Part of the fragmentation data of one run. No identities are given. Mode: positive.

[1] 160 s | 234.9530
strong (>30%): 198.929 234.952
medium (5-30%): 95.088 163.026 168.119 189.004 191.940 193.066 199.930 216.919 216.944 217.943 219.060
weak (<5%): 160.116 183.171

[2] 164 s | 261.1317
strong (>30%): 261.131
medium (5-30%): 148.056 161.068 230.933 233.076 238.919
weak (<5%): 155.924 159.049 166.896 174.075 203.081 211.956 212.920 217.077 232.932 234.095 234.922 251.123

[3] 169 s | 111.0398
strong (>30%): 90.526 98.513 99.531
medium (5-30%): 81.522 88.522 95.045 97.027 99.019 107.521 108.521 108.537
weak (<5%): 82.786

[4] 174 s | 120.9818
strong (>30%): 84.961 102.971 120.982
medium (5-30%): 79.017

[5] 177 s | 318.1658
strong (>30%): 318.164
weak (<5%): 89.058 127.089 210.119 212.920 220.094 223.932 251.907 269.917 293.150 294.155 295.137 298.887 299.897 300.917 308.940 316.155 316.178

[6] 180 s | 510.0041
strong (>30%): 498.498 507.499 507.999
medium (5-30%): 181.044 296.983 312.976 348.992 368.873 436.503 442.521 451.490 451.984 480.496 484.819 489.482 490.316 504.725 510.003

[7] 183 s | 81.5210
strong (>30%): 79.019

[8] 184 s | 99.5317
strong (>30%): 88.023
medium (5-30%): 78.996 79.018 79.074 87.004 89.022 97.029
weak (<5%): 79.968

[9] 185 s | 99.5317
strong (>30%): 79.017 88.024 91.027
medium (5-30%): 80.991 90.951 97.030
weak (<5%): 89.005

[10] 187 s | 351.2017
strong (>30%): 89.065 139.139 166.094 180.086 193.040 245.870 264.054 278.866 284.174 285.863 300.894 306.061 307.168 312.870 332.892 339.902 349.178 349.205

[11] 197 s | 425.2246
strong (>30%): 425.222
medium (5-30%): 89.060 133.088 210.118 233.068 417.242
weak (<5%): 87.047 177.111 188.100 240.112 243.122 251.079 254.142 277.091 299.011 365.156 400.840 417.739

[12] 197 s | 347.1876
strong (>30%): 347.183
medium (5-30%): 168.105 177.107 186.899 195.869 216.913 234.057 255.848 279.930 295.896 297.120 299.906 300.900 314.855 329.884 336.190 337.884 345.188

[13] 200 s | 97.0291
strong (>30%): 78.997

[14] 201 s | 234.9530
strong (>30%): 234.952
medium (5-30%): 173.070 180.918 195.913 197.051 198.935 201.950 205.941 211.964 214.946 215.929 216.938 217.942 228.960

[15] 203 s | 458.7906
strong (>30%): 89.060 133.086 177.111 232.131
medium (5-30%): 111.077 144.075 166.091 188.109 203.076 210.115 239.145 280.935 283.178 338.902 368.360 373.827 434.198 442.857

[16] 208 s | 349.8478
strong (>30%): 349.845
medium (5-30%): 89.062 111.072 131.061 133.086 177.044 205.014 206.084 233.072 240.113 251.086 262.119 269.918 284.136 293.866 297.839 329.883 333.199

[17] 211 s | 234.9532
strong (>30%): 198.934 234.952
medium (5-30%): 199.934 200.946 207.054 211.988 216.043 216.938
weak (<5%): 151.863

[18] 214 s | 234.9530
strong (>30%): 234.952
medium (5-30%): 101.060 164.920 186.933 187.028 198.928 199.926 202.954 207.054 216.935 230.926
weak (<5%): 105.853 217.828 220.211

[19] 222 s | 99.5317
strong (>30%): 88.024 97.030
medium (5-30%): 79.021 79.907 80.013 96.010 96.999

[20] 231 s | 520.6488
strong (>30%): 133.086 177.112 498.496 507.498
medium (5-30%): 89.061 102.067 134.084 155.096 233.071 283.175 321.921 386.477 432.487 473.351 498.997 500.492 507.999 516.501

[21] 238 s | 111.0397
strong (>30%): 88.526 90.526 98.512 99.531 100.537 107.520
medium (5-30%): 81.673 88.024 90.716 91.348 97.822 108.537

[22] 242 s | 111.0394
strong (>30%): 79.017 88.023 97.030
medium (5-30%): 87.005 99.021 100.034 105.017 106.036 109.044
weak (<5%): 98.871

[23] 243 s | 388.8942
strong (>30%): 310.913 316.841 352.875 368.879 370.880 386.897 387.235 388.891
medium (5-30%): 274.897 317.841 318.879 342.379 350.872 353.868 354.884 370.232 372.885 382.844

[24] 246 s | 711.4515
strong (>30%): 711.448
weak (<5%): 209.087 252.141 295.082 299.100 308.076 354.154 359.992 412.826 424.268 524.642 538.830 581.728 666.717 671.090 695.741 695.869 709.500

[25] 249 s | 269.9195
strong (>30%): 176.896 190.920 198.933 216.939 222.078 230.930 232.931 233.893 234.953 239.928 250.935 252.913 252.967
medium (5-30%): 214.922 239.026 241.903 251.983 262.006

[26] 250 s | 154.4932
strong (>30%): 119.953 124.974 133.976 142.989
medium (5-30%): 131.976 135.946

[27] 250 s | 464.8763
strong (>30%): 356.809 368.890 446.854 447.859 464.870
medium (5-30%): 251.906 306.830 336.906 349.853 361.867 369.397 374.818 390.695 410.839 412.883 428.854 448.903 455.508

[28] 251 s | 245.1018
strong (>30%): 245.100
medium (5-30%): 174.942 195.045 198.899 222.948 235.132
weak (<5%): 174.176

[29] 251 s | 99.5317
strong (>30%): 79.016 88.023
medium (5-30%): 80.023 81.010 87.005 91.025 97.031

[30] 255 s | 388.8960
strong (>30%): 167.080 234.941 258.123 296.843 314.848 332.855 334.858 350.870 352.870 357.862 368.894 388.890
medium (5-30%): 305.178 315.864 354.865 363.026 368.793 370.871

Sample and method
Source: Homo sapiens
Instrument: maXis
Study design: Skin swabs from healthy women were analysed by LC-MS/MS to study chemical changes on facial skin relevant to a beauty product. Samples come from several skin sites (A and B series, sites 01-03) across panelists and plates, with blanks and a reference personal care product.
Material: facial skin swab
Clinical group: healthy
Extract: ethanol-water 1:1
Method: C18 reverse phase, ESI positive, maXis
Study: Shiseido skin samples
